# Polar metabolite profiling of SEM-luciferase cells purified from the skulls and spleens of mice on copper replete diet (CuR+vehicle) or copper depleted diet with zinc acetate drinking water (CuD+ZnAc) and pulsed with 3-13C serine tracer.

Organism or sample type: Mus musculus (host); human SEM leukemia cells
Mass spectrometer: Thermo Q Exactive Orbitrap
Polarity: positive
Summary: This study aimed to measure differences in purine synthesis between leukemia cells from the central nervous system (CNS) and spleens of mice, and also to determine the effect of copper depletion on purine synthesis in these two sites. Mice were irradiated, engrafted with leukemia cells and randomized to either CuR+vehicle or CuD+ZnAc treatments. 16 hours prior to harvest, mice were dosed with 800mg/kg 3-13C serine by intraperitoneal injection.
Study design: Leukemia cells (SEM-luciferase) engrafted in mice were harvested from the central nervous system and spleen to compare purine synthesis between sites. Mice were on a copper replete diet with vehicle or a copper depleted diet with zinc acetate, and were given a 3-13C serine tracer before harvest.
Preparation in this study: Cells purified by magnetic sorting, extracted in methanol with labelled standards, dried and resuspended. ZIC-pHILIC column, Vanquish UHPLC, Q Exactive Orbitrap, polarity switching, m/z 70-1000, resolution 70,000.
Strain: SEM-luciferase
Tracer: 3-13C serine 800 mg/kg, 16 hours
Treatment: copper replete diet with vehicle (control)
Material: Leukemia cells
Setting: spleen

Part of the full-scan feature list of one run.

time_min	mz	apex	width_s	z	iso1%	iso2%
1.20	98.071	9.9e5	5	-	-	-
1.20	87.091	7.0e5	5	-	-	-
1.20	103.086	4.6e5	18	-	-	-
1.20	99.091	1.2e5	20	-	-	-
1.20	272.214	1.1e5	22	-	-	-
1.20	460.393	1.0e5	18	-	-	-
1.24	182.164	3.1e5	97	-	-	-
1.24	128.106	1.1e5	89	-	-	-
1.26	256.169	1.3e5	77	-	-	-
1.28	214.142	1.2e5	43	-	-	-
1.28	282.270	1.0e5	26	-	-	-
1.28	147.080	1.0e5	19	-	-	-
1.30	168.945	1.6e5	90	-	-	-
1.30	429.363	1.5e5	65	-	-	-
1.30	191.163	1.4e5	60	-	-	-
1.34	302.221	1.1e5	53	-	-	-
1.34	184.169	1.1e5	15	-	-	-
1.36	445.309	1.4e5	92	-	-	-
1.40	371.143	3.1e5	68	-	-	-
1.40	193.108	1.5e5	7	-	-	-
1.40	448.207	1.3e5	18	-	-	-
1.40	275.223	1.0e5	28	-	-	-
1.42	148.086	1.0e5	9	-	-	-
1.44	266.165	1.7e5	79	-	-	-
1.46	71.939	1.1e6	21	-	-	-
1.46	385.159	1.7e5	72	-	-	-
1.46	247.160	1.6e5	92	-	-	-
1.46	123.116	1.1e5	8	-	-	-
1.46	465.348	1.1e5	27	-	-	-
1.48	357.130	2.2e5	67	-	-	-
1.48	287.243	1.4e5	90	-	-	-
1.48	420.296	1.2e5	39	-	-	-
1.48	301.078	1.1e5	13	-	-	-
1.50	71.938	8.0e5	13	-	-	-
1.50	435.194	1.6e5	57	-	-	-
1.50	301.129	1.0e5	19	-	-	-
1.52	277.190	1.1e5	5	-	-	-
1.54	250.172	3.5e5	81	-	-	-
1.54	270.308	1.6e5	23	-	-	-
1.54	452.369	1.2e5	15	-	-	-
1.54	284.285	1.1e5	13	-	-	-
1.56	408.286	1.8e5	84	-	-	-
1.56	647.482	1.7e5	7	-	-	-
1.56	334.297	1.4e5	29	-	-	-
1.56	796.510	1.3e5	48	-	-	-
1.56	152.034	1.1e5	50	-	-	-
1.56	221.014	1.1e5	8	-	-	-
1.57	98.071	1.2e6	5	-	-	-
1.63	298.335	2.5e5	34	-	-	-
1.63	125.082	2.4e5	40	-	-	-
1.65	577.484	1.2e6	7	1	31	-
1.65	887.534	1.2e6	8	1	72	28
1.65	884.515	1.1e6	6	1	64	-
1.65	385.254	1.1e6	9	1	25	-
1.65	85.076	1.1e6	3	-	-	-
1.65	840.544	1.0e6	8	1	54	24
1.65	909.518	8.9e5	8	-	-	-
1.65	860.514	8.2e5	7	1	63	-
1.65	834.497	8.1e5	8	1	70	-
1.65	337.259	7.5e5	8	-	-	-
1.65	339.273	7.5e5	9	-	-	-
1.65	603.500	7.5e5	8	1	37	-
1.65	810.494	7.1e5	10	1	58	-
1.65	886.527	7.1e5	9	-	-	-
1.65	862.527	5.8e5	7	1	70	-
1.65	625.485	5.4e5	7	-	-	-
1.65	361.257	5.3e5	14	-	-	-
1.65	771.482	5.2e5	7	-	-	-
1.65	443.279	5.1e5	8	-	-	-
1.65	429.264	5.1e5	10	-	-	-
1.65	864.545	4.9e5	7	-	-	-
1.65	775.515	4.2e5	8	-	-	-
1.65	858.497	4.0e5	7	-	-	-
1.65	784.189	3.5e5	5	-	-	-
1.65	793.552	3.1e5	5	-	-	-
1.65	389.285	2.5e5	5	-	-	-
1.65	856.484	2.1e5	5	-	-	-
1.65	457.294	1.8e5	6	-	-	-
1.67	902.546	1.3e6	8	1	59	-
1.67	880.558	7.5e5	17	1	74	-
1.67	876.529	5.2e5	17	1	54	-
1.67	762.498	4.0e5	9	-	-	-
1.67	575.469	2.8e5	5	-	-	-
1.67	387.270	2.3e5	6	-	-	-
1.69	930.398	1.1e6	8	1	62	-
1.69	816.537	7.8e5	13	1	52	-
1.69	616.142	7.6e5	6	1	44	-
1.69	84.507	7.4e5	5	-	-	-
1.69	943.395	7.0e5	7	1	51	-
1.69	749.500	6.1e5	18	-	-	-
1.69	808.479	5.9e5	10	1	44	-
1.69	332.317	4.5e5	25	-	-	-
1.69	776.524	4.1e5	9	-	-	-
1.69	520.321	3.3e5	8	-	-	-
1.69	918.343	2.2e5	6	-	-	-
1.71	902.366	1.4e6	10	1	75	-
1.71	90.065	1.1e6	5	-	-	-
1.71	89.841	9.6e5	7	-	-	-
1.71	885.339	6.1e5	13	1	54	-
1.71	774.510	4.8e5	13	-	-	-
